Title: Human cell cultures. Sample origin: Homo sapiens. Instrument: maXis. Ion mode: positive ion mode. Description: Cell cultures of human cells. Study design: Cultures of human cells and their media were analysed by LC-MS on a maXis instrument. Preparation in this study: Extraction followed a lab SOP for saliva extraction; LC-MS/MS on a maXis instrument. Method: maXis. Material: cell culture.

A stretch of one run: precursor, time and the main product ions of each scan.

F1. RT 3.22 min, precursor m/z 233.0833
strong (>30%): 132.1002 195.9343 199.0751 226.8992

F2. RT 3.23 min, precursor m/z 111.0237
strong (>30%): 100.0163
medium (5-30%): 100.9958 102.0258 102.0565

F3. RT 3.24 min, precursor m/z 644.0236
strong (>30%): 142.9385 143.1229 144.1248 169.1381 185.0954 199.0745 254.1585 258.1411 264.1186 286.1877 407.2469 429.7357 471.2653 598.8823

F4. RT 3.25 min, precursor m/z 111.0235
strong (>30%): 87.0072 98.9664 106.0145

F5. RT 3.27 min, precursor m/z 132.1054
strong (>30%): 86.0971 132.1019
medium (5-30%): 86.1186 111.0206 113.9419 113.9684 114.9537
weak (<5%): 100.8707 111.1528

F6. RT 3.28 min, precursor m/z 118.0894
strong (>30%): 118.0871
medium (5-30%): 117.0903 118.0688

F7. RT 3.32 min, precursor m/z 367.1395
strong (>30%): 277.1307 323.1414
medium (5-30%): 87.0460 110.0937 116.9239 174.0511 189.0715 200.0326 281.9529 305.0403 323.8139 331.3601 341.8551 347.2033

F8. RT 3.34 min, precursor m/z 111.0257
strong (>30%): 89.0005 91.0322 97.0106 98.9615

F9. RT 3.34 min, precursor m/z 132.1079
strong (>30%): 86.0987 111.0244 114.9574 118.0492
medium (5-30%): 113.9648
weak (<5%): 105.0849

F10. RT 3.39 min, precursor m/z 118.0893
strong (>30%): 118.0866
medium (5-30%): 95.0305

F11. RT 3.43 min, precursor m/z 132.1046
strong (>30%): 86.0971 132.1032
medium (5-30%): 92.9535 109.0193 109.0339 111.0201 113.9719 114.9636 115.9622 116.9774

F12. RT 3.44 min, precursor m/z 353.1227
strong (>30%): 128.0550 160.0450 273.0898 309.1230 353.1227
medium (5-30%): 120.9681 174.0675 189.0720 202.1211 224.0883 261.0244 309.1898 335.0986 351.1968

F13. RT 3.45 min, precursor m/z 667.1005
strong (>30%): 622.0304 623.0210
medium (5-30%): 166.0629 239.1045 254.1201 255.2016 285.1388 355.0529 367.1654 384.2282 475.9839 498.1327 624.0289 665.3156

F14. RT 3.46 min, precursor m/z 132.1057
strong (>30%): 86.0979 132.1040
medium (5-30%): 79.0023 85.8765 87.1038 98.0196 101.0135 111.0242 122.0246 124.9656
weak (<5%): 114.9516 115.1191 115.9675 116.8621

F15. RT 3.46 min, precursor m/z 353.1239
strong (>30%): 174.0621 261.0211 309.1247
medium (5-30%): 117.0926 146.0669 154.0652 160.0490 171.0616 175.0595 197.0547 237.1115 282.2503 294.8684 324.8574

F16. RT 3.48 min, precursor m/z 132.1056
strong (>30%): 86.0995 111.0229 132.1033
medium (5-30%): 97.0117 97.0359 104.9729 105.0297 109.0257 112.0210 113.9627 116.9749 120.0269
weak (<5%): 108.8792

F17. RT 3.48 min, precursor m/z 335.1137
strong (>30%): 289.1042 335.1094
medium (5-30%): 157.9862 160.0404 209.0700 217.1209 217.9565 246.1091 281.8414 292.1175 309.1262 314.9503

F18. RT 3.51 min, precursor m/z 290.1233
strong (>30%): 197.0624 255.0805 256.0864
medium (5-30%): 94.0614 140.9707 156.8947 181.0698 207.9676 226.9068 244.1232 254.0777 256.0484 286.0512 288.2471

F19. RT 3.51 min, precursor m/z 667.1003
strong (>30%): 622.0276 623.0283
medium (5-30%): 144.9869 215.1169 232.0723 248.9215 255.1645 259.1336 455.2356 477.2682 558.0256 567.8706 568.9843 652.3661

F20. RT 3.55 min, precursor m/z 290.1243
strong (>30%): 113.9655 123.1219 143.0819 197.0626 198.0571 255.0634 275.1240 288.2174
medium (5-30%): 174.8935 219.9711 248.8999 255.0932 255.1598 273.1837

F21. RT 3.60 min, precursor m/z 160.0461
strong (>30%): 160.0443
medium (5-30%): 114.0368 115.0461 128.9454

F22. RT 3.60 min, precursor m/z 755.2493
strong (>30%): 311.1370 389.1142
medium (5-30%): 312.1417 390.1197

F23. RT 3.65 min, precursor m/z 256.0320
strong (>30%): 131.9750 172.0531 175.0252 176.0252 181.1092 183.0258 196.0555 201.9201 213.9182 225.0282 231.9348 235.0122 238.9530 247.0401

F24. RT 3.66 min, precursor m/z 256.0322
strong (>30%): 113.9663 116.9537 118.9633 123.0802 174.0096 175.0320 194.0099 224.0243 227.0018 233.0251 244.0924 245.0234 252.9109 254.0746

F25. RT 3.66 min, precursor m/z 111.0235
strong (>30%): 84.9997 96.0137 99.0163 100.0133 101.0097

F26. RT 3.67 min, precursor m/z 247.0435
strong (>30%): 92.0557 119.9192 125.0960 196.9996 206.0108 228.0163 233.0353 236.0461 245.0983
medium (5-30%): 160.0419 175.0607 177.0079 182.0278 215.0144

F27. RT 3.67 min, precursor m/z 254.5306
strong (>30%): 113.9678 148.9664 149.1326 166.0190 179.1122 181.0217 183.0181 226.0813 237.1479 241.0122 245.0158
medium (5-30%): 131.9757 203.0777 208.8853

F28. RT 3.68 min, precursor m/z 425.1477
strong (>30%): 160.0452 266.0977
medium (5-30%): 91.0446 98.0616 114.0483 148.0640 160.0853 176.0671 205.9707 217.0622 218.0432 336.1255 355.0627 407.1075

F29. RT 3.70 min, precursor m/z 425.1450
strong (>30%): 93.0740 141.9598 160.0444 162.0458 176.0698 196.9862 266.0984 268.9846 324.9961 335.1047 354.0935
medium (5-30%): 156.0502 217.0686 220.0483

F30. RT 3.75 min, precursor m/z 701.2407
strong (>30%): 160.0432 176.0707 367.1315
medium (5-30%): 217.0670 220.0408 335.1064 355.0606 368.1315 369.1358 376.0051 376.9896 452.0898 453.1005 552.0527

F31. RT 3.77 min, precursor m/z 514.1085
strong (>30%): 355.0616
medium (5-30%): 143.1415 160.0410 197.0686 226.0712 245.1040 261.0246 271.0788 273.0899 356.0625 357.0709 428.0299 478.5544 498.1615

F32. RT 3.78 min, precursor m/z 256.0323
strong (>30%): 102.9498 127.0738 131.9709 148.9718 174.0270 181.1357 196.0847 206.0051 213.9150 216.0960 224.0240 227.1031 237.1196 245.0944

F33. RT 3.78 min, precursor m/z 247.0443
strong (>30%): 119.9220 149.9925 168.0103 177.0065 215.0282 222.9839 224.0316 233.0201 233.0379 244.0397 245.0392
medium (5-30%): 157.0252 181.0566 225.0687

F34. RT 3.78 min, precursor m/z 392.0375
strong (>30%): 176.0673 226.0876 244.0989 261.0232 272.0933 273.0937 274.1056 355.0585 390.2469
medium (5-30%): 309.0329 319.0149 356.0557 358.0113 384.0162

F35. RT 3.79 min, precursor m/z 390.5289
strong (>30%): 215.0890 226.0633 245.1009 261.0224 273.0945 355.0621 362.0378
medium (5-30%): 197.0679 242.0849 257.0885 258.9963 272.0666 274.0883 289.0710

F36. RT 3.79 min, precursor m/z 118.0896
strong (>30%): 118.0908
weak (<5%): 110.2556

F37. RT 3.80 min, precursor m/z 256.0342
strong (>30%): 91.0512 100.9608 113.9597 131.9762 161.0137 174.0117 180.0082 181.0691 237.8826 239.1465 244.0932 245.0888 246.0931 248.1238

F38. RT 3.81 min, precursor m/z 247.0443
strong (>30%): 111.1165 150.9689 158.0359 171.0292 183.1029 186.0049 191.0180 197.0251 200.9929 206.0153 215.0200 224.0269 227.0800 236.0314

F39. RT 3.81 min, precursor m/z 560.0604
strong (>30%): 261.0257 273.0949 355.0640 356.0648
medium (5-30%): 202.0704 263.0161 275.0970 327.0126 335.9295 344.9780 349.0288 350.0061 358.1162 426.0002

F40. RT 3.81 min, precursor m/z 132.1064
strong (>30%): 86.0968 113.9712 132.1045
medium (5-30%): 85.0457 87.0972 114.9557 120.0226

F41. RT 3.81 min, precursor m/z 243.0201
strong (>30%): 101.0724 125.0933 128.9521 144.9808 146.9616 207.1380 218.0660 226.0686 243.0219
medium (5-30%): 132.8699 172.9928

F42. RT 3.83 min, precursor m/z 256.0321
strong (>30%): 110.9613 117.9646 118.9744 121.1045 126.1054 128.9526 175.0288 177.1197 181.0653 213.9254 231.9302 244.0964 245.0255 245.0933

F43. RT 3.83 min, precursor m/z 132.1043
strong (>30%): 86.0951
medium (5-30%): 102.0936 114.1353

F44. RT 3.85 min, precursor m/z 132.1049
strong (>30%): 132.1045
medium (5-30%): 86.0899 98.9714 107.0097 111.0272 118.9687

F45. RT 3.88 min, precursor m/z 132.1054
strong (>30%): 132.1021
medium (5-30%): 86.0981 91.9501 113.9655 115.9622 119.0334

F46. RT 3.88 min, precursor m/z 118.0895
strong (>30%): 118.0860
medium (5-30%): 118.1287

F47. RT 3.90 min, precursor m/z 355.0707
strong (>30%): 261.0220 271.0755 273.0988 309.1312 353.0461
medium (5-30%): 114.0359 155.1462 237.0310 261.1431 274.0849 297.0098 311.1182 332.8762 353.1144

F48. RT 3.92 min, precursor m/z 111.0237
strong (>30%): 87.0074 88.0045 99.9558 100.0158 106.0156
medium (5-30%): 88.0191 97.0073 101.0682

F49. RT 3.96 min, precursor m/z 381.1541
strong (>30%): 174.0575 381.1516
medium (5-30%): 91.0565 202.1063 203.0830 220.0405 227.1436 233.1085 234.0526 235.1106 246.0871 286.1217 321.1426 349.1246

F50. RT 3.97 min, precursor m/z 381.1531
strong (>30%): 100.1068 127.0901 174.0616 220.0466 292.9152 299.8269
medium (5-30%): 99.0484 141.0870 175.0634 202.0331 207.1352 317.0548 355.3147 363.1661

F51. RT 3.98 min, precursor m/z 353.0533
strong (>30%): 353.0491
medium (5-30%): 100.0362 104.1104 190.9963 195.1136 202.1116 240.8666 261.0263 271.0848 272.0785 273.0886 293.1858 327.0993 349.8211

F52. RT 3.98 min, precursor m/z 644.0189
strong (>30%): 644.0143
medium (5-30%): 259.8319 268.1576 342.2534 399.2560 420.2649 426.1276 441.1731 483.0492 487.0545 552.7616 560.1807 623.3380 627.7621

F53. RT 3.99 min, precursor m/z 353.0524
strong (>30%): 353.0491
medium (5-30%): 160.0413 168.0565 187.1576 197.0579 203.0966 213.0737 255.0791 261.0190 271.0757 272.0768 310.8532 311.0096 314.8173

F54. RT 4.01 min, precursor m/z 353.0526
strong (>30%): 150.9039 160.0440 174.0579 239.0816 243.0804 255.0853 256.8172 263.1274 271.0817 272.0726 309.1244 311.1203 317.2067 330.8017

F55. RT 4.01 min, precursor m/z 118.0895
strong (>30%): 118.0872
medium (5-30%): 118.0630 118.1296 118.3452

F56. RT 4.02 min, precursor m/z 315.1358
strong (>30%): 315.1343
medium (5-30%): 96.0409 105.0674 175.0357 183.1374 189.1314 212.2005 223.0693 240.0878 243.1101 278.1158 298.1724 310.8599 313.2306

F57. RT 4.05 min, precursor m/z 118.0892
strong (>30%): 118.0862
medium (5-30%): 99.9584

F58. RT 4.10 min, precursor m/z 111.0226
strong (>30%): 79.0186 84.9971 88.0085 97.0104 97.0287
medium (5-30%): 79.0015

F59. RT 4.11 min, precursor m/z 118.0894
strong (>30%): 118.0892
medium (5-30%): 100.1128

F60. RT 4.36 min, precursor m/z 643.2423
strong (>30%): 291.1125 309.1284 335.1074 430.2238 484.1973 606.2863
medium (5-30%): 160.0390 202.0276 484.2365 494.1743 536.7946 562.5441 581.1193 615.5535
